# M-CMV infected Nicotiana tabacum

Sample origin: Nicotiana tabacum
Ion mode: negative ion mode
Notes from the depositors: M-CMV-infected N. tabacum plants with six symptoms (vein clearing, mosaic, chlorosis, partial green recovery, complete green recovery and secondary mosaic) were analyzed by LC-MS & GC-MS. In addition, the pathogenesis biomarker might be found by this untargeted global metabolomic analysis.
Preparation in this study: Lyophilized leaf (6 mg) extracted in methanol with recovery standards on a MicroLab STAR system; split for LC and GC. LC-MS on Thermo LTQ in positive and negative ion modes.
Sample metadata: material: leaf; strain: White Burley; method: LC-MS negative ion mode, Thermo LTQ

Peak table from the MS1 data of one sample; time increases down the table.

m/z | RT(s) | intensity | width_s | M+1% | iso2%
727.7 | 368 | 1.0e3 | 4 | - | -
758.6 | 368 | 3.6e3 | 3 | - | -
370.9 | 368 | 3.0e3 | 3 | - | -
756.7 | 368 | 2.4e3 | 5 | - | -
355.5 | 368 | 1.7e3 | 5 | - | -
479.5 | 368 | 1.4e3 | 6 | - | -
307.4 | 368 | 1.4e3 | 6 | - | -
604.8 | 368 | 1.1e3 | 9 | - | -
679.8 | 368 | 1.0e3 | 6 | - | -
148.1 | 369 | 2.1e3 | 6 | - | -
930.8 | 369 | 1.7e3 | 7 | - | -
892.6 | 369 | 1.5e3 | 5 | - | -
947.7 | 369 | 8.5e2 | 3 | - | -
782.5 | 369 | 7.2e2 | 5 | - | -
956.9 | 369 | 3.8e3 | 14 | 51 | -
739.7 | 369 | 2.9e3 | 7 | - | -
609.5 | 369 | 2.6e3 | 4 | - | -
597.6 | 369 | 1.9e3 | 5 | - | -
808.7 | 369 | 1.8e3 | 9 | - | -
388.7 | 369 | 1.3e3 | 4 | - | -
432.7 | 369 | 1.3e3 | 5 | - | -
776.8 | 370 | 5.0e3 | 3 | - | -
779.4 | 370 | 4.3e3 | 15 | 54 | -
860.0 | 370 | 2.5e3 | 8 | - | -
667.6 | 370 | 2.5e3 | 10 | - | -
666.7 | 370 | 2.2e3 | 3 | - | -
877.6 | 370 | 2.1e3 | 2 | - | -
754.9 | 370 | 2.1e3 | 4 | - | -
885.8 | 370 | 1.5e3 | 5 | - | -
493.5 | 370 | 1.2e3 | 6 | - | -
677.9 | 370 | 1.1e3 | 3 | - | -
176.2 | 370 | 1.1e3 | 5 | - | -
977.7 | 370 | 1.0e3 | 2 | - | -
585.7 | 370 | 1.0e3 | 7 | - | -
928.1 | 370 | 1.0e3 | 3 | - | -
496.6 | 370 | 8.7e2 | 4 | - | -
301.4 | 370 | 6.7e2 | 3 | - | -
788.9 | 370 | 4.9e3 | 3 | - | -
863.3 | 370 | 4.2e3 | 4 | - | -
708.9 | 370 | 2.5e3 | 3 | - | -
174.0 | 370 | 2.0e3 | 20 | - | -
394.0 | 370 | 1.7e3 | 10 | - | -
890.7 | 370 | 1.6e3 | 9 | - | -
636.8 | 370 | 1.5e3 | 6 | - | -
651.8 | 370 | 1.4e3 | 6 | - | -
156.2 | 370 | 1.3e3 | 6 | - | -
534.8 | 370 | 1.3e3 | 3 | - | -
478.6 | 370 | 1.1e3 | 8 | - | -
815.3 | 370 | 1.1e3 | 5 | - | -
693.6 | 370 | 9.6e2 | 3 | - | -
434.8 | 370 | 8.8e2 | 5 | - | -
457.4 | 370 | 8.8e2 | 4 | - | -
891.2 | 371 | 2.1e3 | 7 | - | -
953.5 | 371 | 1.8e3 | 6 | - | -
944.7 | 371 | 1.6e3 | 7 | - | -
700.8 | 371 | 1.5e3 | 9 | - | -
691.6 | 371 | 1.1e3 | 8 | - | -
607.4 | 371 | 1.1e3 | 7 | - | -
273.1 | 371 | 6.4e2 | 4 | - | -
665.6 | 371 | 2.7e3 | 4 | - | -
282.4 | 371 | 2.1e3 | 7 | - | -
781.6 | 371 | 1.9e3 | 7 | - | -
927.5 | 371 | 1.7e3 | 6 | - | -
677.0 | 371 | 1.4e3 | 8 | - | -
815.8 | 371 | 1.3e3 | 2 | - | -
706.9 | 371 | 1.3e3 | 4 | - | -
851.7 | 371 | 1.1e3 | 6 | - | -
443.4 | 371 | 1.1e3 | 4 | - | -
755.5 | 371 | 1.0e3 | 8 | - | -
741.7 | 371 | 1.0e3 | 3 | - | -
503.6 | 371 | 8.1e2 | 8 | - | -
355.8 | 372 | 4.7e3 | 1 | - | -
507.2 | 372 | 3.6e3 | 4 | - | -
337.5 | 372 | 2.6e3 | 3 | - | -
825.7 | 372 | 1.9e3 | 6 | - | -
412.1 | 372 | 1.8e3 | 4 | - | -
984.7 | 372 | 1.8e3 | 3 | 53 | -
250.2 | 372 | 1.3e3 | 8 | - | -
221.2 | 372 | 1.1e3 | 5 | - | -
856.0 | 372 | 9.3e2 | 4 | - | -
110.0 | 372 | 8.3e2 | 4 | - | -
724.6 | 372 | 7.2e2 | 6 | - | -
548.6 | 372 | 6.6e2 | 6 | - | -
969.7 | 372 | 2.4e3 | 5 | - | -
698.6 | 372 | 1.3e3 | 7 | - | -
930.4 | 372 | 1.3e3 | 7 | - | -
270.3 | 372 | 1.3e3 | 9 | - | -
836.6 | 372 | 1.2e3 | 3 | - | -
681.4 | 372 | 1.1e3 | 3 | - | -
353.0 | 372 | 1.1e3 | 6 | - | -
971.9 | 372 | 1.1e3 | 7 | - | -
885.5 | 372 | 1.1e3 | 3 | - | -
797.8 | 372 | 9.3e2 | 5 | - | -
627.7 | 372 | 7.4e2 | 4 | - | -
860.5 | 373 | 2.3e3 | 2 | - | -
354.8 | 373 | 1.7e3 | 3 | - | -
463.4 | 373 | 1.1e3 | 3 | - | -
338.5 | 373 | 1.1e3 | 9 | - | -
611.5 | 373 | 9.6e2 | 4 | - | -
555.6 | 373 | 7.2e2 | 7 | - | -
793.7 | 373 | 3.5e3 | 5 | - | -
381.5 | 373 | 2.7e3 | 3 | - | -
835.7 | 373 | 2.6e3 | 5 | 45 | -
795.7 | 373 | 2.3e3 | 6 | - | -
643.6 | 373 | 1.8e3 | 4 | - | -
420.8 | 373 | 1.7e3 | 4 | - | -
740.7 | 373 | 1.7e3 | 15 | - | -
707.8 | 373 | 1.5e3 | 9 | - | -
534.5 | 373 | 1.3e3 | 4 | - | -
864.4 | 373 | 1.2e3 | 6 | - | -
655.9 | 373 | 1.2e3 | 4 | - | -
975.7 | 373 | 1.1e3 | 6 | - | -
598.5 | 373 | 1.1e3 | 4 | - | -
929.5 | 373 | 1.0e3 | 3 | - | -
577.5 | 373 | 8.0e2 | 3 | - | -
950.1 | 373 | 6.5e2 | 5 | - | -
675.9 | 373 | 3.7e3 | 3 | - | -
389.2 | 373 | 2.8e3 | 5 | - | -
748.7 | 373 | 2.4e3 | 3 | - | -
326.6 | 373 | 2.4e3 | 3 | - | -
397.3 | 373 | 2.3e3 | 3 | - | -
891.6 | 373 | 2.3e3 | 10 | - | -
796.8 | 373 | 2.1e3 | 9 | - | -
753.5 | 373 | 2.1e3 | 17 | - | -
967.4 | 373 | 2.1e3 | 5 | - | -
369.4 | 373 | 2.0e3 | 2 | - | -
699.6 | 373 | 1.9e3 | 5 | - | -
754.5 | 373 | 1.9e3 | 3 | - | -
642.7 | 373 | 1.7e3 | 14 | - | -
729.8 | 373 | 1.7e3 | 4 | - | -
714.7 | 373 | 1.6e3 | 5 | - | -
957.6 | 373 | 1.6e3 | 6 | - | -
715.7 | 373 | 1.6e3 | 11 | - | -
805.7 | 373 | 1.5e3 | 5 | - | -
657.9 | 373 | 1.2e3 | 4 | - | -
765.0 | 373 | 1.2e3 | 3 | - | -
811.8 | 373 | 1.1e3 | 4 | - | -
812.6 | 373 | 9.8e2 | 3 | - | -
349.4 | 373 | 9.6e2 | 3 | - | -
979.4 | 373 | 9.0e2 | 5 | - | -
266.4 | 373 | 7.7e2 | 2 | - | -
783.8 | 373 | 7.0e2 | 5 | - | -
370.7 | 374 | 4.3e3 | 4 | - | -
391.1 | 374 | 4.1e3 | 3 | - | -
172.1 | 374 | 2.7e3 | 19 | - | -
967.7 | 374 | 2.2e3 | 4 | - | -
305.2 | 374 | 1.6e3 | 5 | - | -
945.6 | 374 | 1.6e3 | 3 | - | -
439.6 | 374 | 1.4e3 | 3 | - | -
804.3 | 374 | 9.9e2 | 4 | - | -
983.7 | 374 | 2.3e3 | 4 | 64 | -
794.8 | 374 | 2.1e3 | 8 | - | -
931.1 | 374 | 1.8e3 | 6 | - | -
728.4 | 374 | 1.3e3 | 4 | - | -
844.8 | 374 | 8.1e2 | 3 | - | -
787.7 | 375 | 4.8e3 | 4 | - | -
160.1 | 375 | 1.7e3 | 8 | - | -
822.8 | 375 | 1.7e3 | 9 | - | -
872.0 | 375 | 1.2e3 | 2 | - | -
892.8 | 375 | 7.7e2 | 3 | - | -
972.9 | 375 | 7.6e2 | 4 | - | -
195.1 | 375 | 1.0e3 | 23 | - | -
846.7 | 376 | 2.0e3 | 3 | - | -
400.1 | 376 | 1.9e3 | 4 | - | -
229.9 | 376 | 1.1e3 | 13 | - | -
243.0 | 376 | 4.0e3 | 10 | - | -
242.7 | 377 | 4.8e3 | 3 | - | -
440.6 | 377 | 3.1e3 | 6 | - | -
279.0 | 377 | 1.4e3 | 6 | - | -
203.0 | 377 | 1.1e3 | 13 | - | -
209.1 | 377 | 1.0e3 | 20 | - | -
419.1 | 377 | 8.4e2 | 5 | - | -
903.4 | 377 | 8.3e2 | 4 | - | -
876.3 | 377 | 7.3e2 | 4 | - | -
362.6 | 377 | 6.6e2 | 5 | - | -
110.9 | 377 | 1.7e3 | 4 | - | -
286.8 | 377 | 1.5e3 | 7 | - | -
264.3 | 377 | 1.1e3 | 8 | - | -
498.7 | 377 | 8.2e2 | 4 | - | -
454.8 | 377 | 8.1e2 | 3 | - | -
314.2 | 377 | 8.0e2 | 13 | - | -
546.6 | 377 | 7.7e2 | 2 | - | -
370.0 | 377 | 7.5e2 | 2 | - | -
522.9 | 377 | 6.6e2 | 6 | - | -
350.7 | 378 | 1.1e3 | 8 | - | -
309.0 | 378 | 9.4e2 | 7 | - | -
409.5 | 378 | 8.5e2 | 3 | - | -
462.8 | 378 | 8.4e2 | 3 | - | -
272.8 | 378 | 1.9e3 | 9 | - | -
484.7 | 378 | 1.3e3 | 6 | - | -
378.8 | 378 | 1.1e3 | 5 | - | -
524.6 | 378 | 1.1e3 | 6 | - | -
244.0 | 378 | 9.9e2 | 18 | - | -
394.9 | 378 | 8.3e2 | 14 | - | -
413.0 | 378 | 7.2e2 | 5 | - | -
366.7 | 378 | 7.1e2 | 17 | - | -
410.6 | 378 | 6.5e2 | 8 | - | -
418.5 | 379 | 1.8e3 | 5 | - | -
367.7 | 379 | 1.1e3 | 6 | - | -
396.8 | 379 | 8.0e2 | 4 | - | -
210.0 | 379 | 7.9e2 | 12 | - | -
500.8 | 379 | 7.6e2 | 7 | - | -
438.8 | 379 | 7.1e2 | 4 | - | -
501.7 | 379 | 7.1e2 | 2 | - | -
342.6 | 379 | 6.5e2 | 2 | - | -
303.8 | 379 | 6.3e2 | 6 | - | -
355.0 | 379 | 6.2e2 | 5 | - | -
250.7 | 379 | 4.9e3 | 10 | - | -
384.9 | 379 | 8.4e2 | 8 | - | -
204.3 | 379 | 8.2e2 | 3 | - | -
434.6 | 379 | 7.3e2 | 11 | - | -
437.6 | 379 | 6.5e2 | 3 | - | -
432.7 | 379 | 6.4e2 | 6 | - | -
420.6 | 379 | 6.3e2 | 7 | - | -
82.2 | 379 | 9.1e2 | 7 | - | -
258.5 | 379 | 8.6e2 | 3 | - | -
545.8 | 379 | 7.9e2 | 1 | - | -
315.4 | 379 | 7.4e2 | 2 | - | -
416.9 | 379 | 7.1e2 | 6 | - | -
416.2 | 379 | 6.7e2 | 5 | - | -
433.2 | 379 | 6.6e2 | 6 | - | -
191.1 | 380 | 1.4e3 | 18 | - | -
312.3 | 380 | 1.1e3 | 6 | - | -
328.2 | 380 | 9.2e2 | 3 | - | -
353.7 | 380 | 7.1e2 | 3 | - | -
231.0 | 380 | 6.8e2 | 19 | - | -
331.0 | 380 | 6.7e2 | 4 | - | -
488.9 | 380 | 6.5e2 | 4 | - | -
317.9 | 380 | 1.6e3 | 4 | - | -
312.7 | 380 | 1.2e3 | 13 | - | -
333.9 | 380 | 1.1e3 | 3 | - | -
208.1 | 380 | 1.0e3 | 18 | - | -
310.7 | 380 | 6.3e2 | 9 | - | -
144.1 | 381 | 4.2e3 | 24 | - | -
250.2 | 381 | 1.8e3 | 3 | - | -
142.1 | 381 | 1.3e3 | 28 | - | -
364.7 | 381 | 1.0e3 | 7 | - | -
509.0 | 381 | 6.3e2 | 4 | - | -
254.5 | 381 | 3.6e3 | 9 | - | -
462.3 | 381 | 7.6e2 | 6 | - | -
439.8 | 381 | 7.6e2 | 3 | - | -
436.7 | 381 | 7.3e2 | 4 | - | -
444.7 | 381 | 7.3e2 | 5 | - | -
247.0 | 381 | 7.2e2 | 18 | - | -
361.9 | 381 | 6.6e2 | 7 | - | -
441.8 | 381 | 6.6e2 | 5 | - | -
292.1 | 381 | 6.5e2 | 9 | - | -
265.1 | 381 | 6.4e2 | 6 | - | -
397.9 | 382 | 6.6e2 | 5 | - | -
448.9 | 382 | 6.5e2 | 4 | - | -
232.0 | 382 | 7.0e2 | 19 | - | -
146.0 | 383 | 5.9e3 | 28 | - | -
111.2 | 383 | 3.1e3 | 6 | - | -
266.9 | 383 | 1.3e3 | 19 | - | -
228.1 | 383 | 1.3e3 | 3 | - | -
222.2 | 383 | 1.1e3 | 6 | - | -
313.1 | 383 | 6.9e2 | 10 | - | -
411.6 | 384 | 8.4e2 | 2 | - | -
321.0 | 384 | 6.6e2 | 16 | - | -
220.2 | 384 | 1.0e3 | 3 | - | -
330.6 | 384 | 7.5e2 | 3 | - | -
414.9 | 384 | 7.0e2 | 2 | - | -
244.8 | 385 | 1.1e3 | 31 | - | -
437.9 | 385 | 6.2e2 | 5 | - | -
266.3 | 387 | 1.0e3 | 3 | - | -
366.4 | 387 | 6.9e2 | 5 | - | -
258.7 | 387 | 9.9e2 | 9 | - | -
226.1 | 387 | 6.7e2 | 9 | - | -
279.1 | 388 | 1.4e3 | 4 | - | -
206.2 | 388 | 1.2e3 | 9 | - | -
228.3 | 388 | 1.1e3 | 10 | - | -
166.1 | 388 | 5.4e3 | 52 | - | -
212.1 | 388 | 8.9e2 | 24 | - | -
261.0 | 388 | 8.1e2 | 2 | - | -
357.0 | 388 | 6.8e2 | 3 | - | -
246.1 | 388 | 6.4e2 | 4 | - | -
222.9 | 389 | 2.4e3 | 8 | - | -
236.4 | 389 | 2.1e3 | 4 | - | -
250.2 | 389 | 1.3e3 | 8 | - | -
328.0 | 389 | 6.7e2 | 2 | - | -
206.8 | 390 | 1.9e3 | 11 | - | -
400.3 | 390 | 8.7e2 | 3 | - | -
98.1 | 391 | 4.5e3 | 22 | - | -
81.0 | 392 | 3.7e3 | 19 | - | -
316.5 | 392 | 8.9e2 | 3 | - | -
82.3 | 392 | 8.2e2 | 8 | - | -
192.1 | 393 | 1.1e3 | 23 | - | -
160.2 | 394 | 1.8e3 | 15 | - | -
156.1 | 394 | 1.2e3 | 35 | - | -
278.6 | 394 | 8.2e2 | 4 | - | -
236.7 | 394 | 2.1e3 | 20 | - | -
222.1 | 394 | 9.3e2 | 9 | - | -
258.6 | 395 | 7.5e2 | 4 | - | -
236.1 | 395 | 6.9e2 | 7 | - | -
96.2 | 396 | 2.2e3 | 6 | - | -
279.1 | 396 | 8.5e2 | 4 | - | -
178.2 | 398 | 2.2e3 | 5 | - | -
88.3 | 399 | 5.3e3 | 13 | - | -
207.0 | 399 | 9.9e2 | 10 | - | -
297.0 | 399 | 8.7e2 | 5 | - | -
250.3 | 400 | 1.1e3 | 11 | - | -
90.3 | 400 | 3.8e3 | 7 | - | -
302.7 | 402 | 6.8e2 | 3 | - | -
192.9 | 403 | 1.9e3 | 35 | - | -
278.8 | 404 | 6.9e2 | 13 | - | -
82.5 | 404 | 6.9e2 | 4 | - | -
254.5 | 406 | 2.2e3 | 27 | - | -
178.3 | 406 | 1.9e3 | 8 | - | -
236.1 | 407 | 6.4e2 | 8 | - | -
597.7 | 411 | 8.7e2 | 4 | - | -
278.6 | 412 | 6.9e2 | 12 | - | -
253.1 | 413 | 6.8e2 | 4 | - | -
266.8 | 417 | 6.3e2 | 4 | - | -
244.6 | 417 | 6.8e2 | 5 | - | -
281.1 | 418 | 8.1e2 | 8 | - | -
236.9 | 418 | 6.5e2 | 5 | - | -
178.2 | 423 | 2.4e3 | 8 | - | -
96.2 | 426 | 2.3e3 | 3 | - | -
278.5 | 435 | 7.0e2 | 5 | - | -
252.8 | 438 | 7.1e2 | 4 | - | -
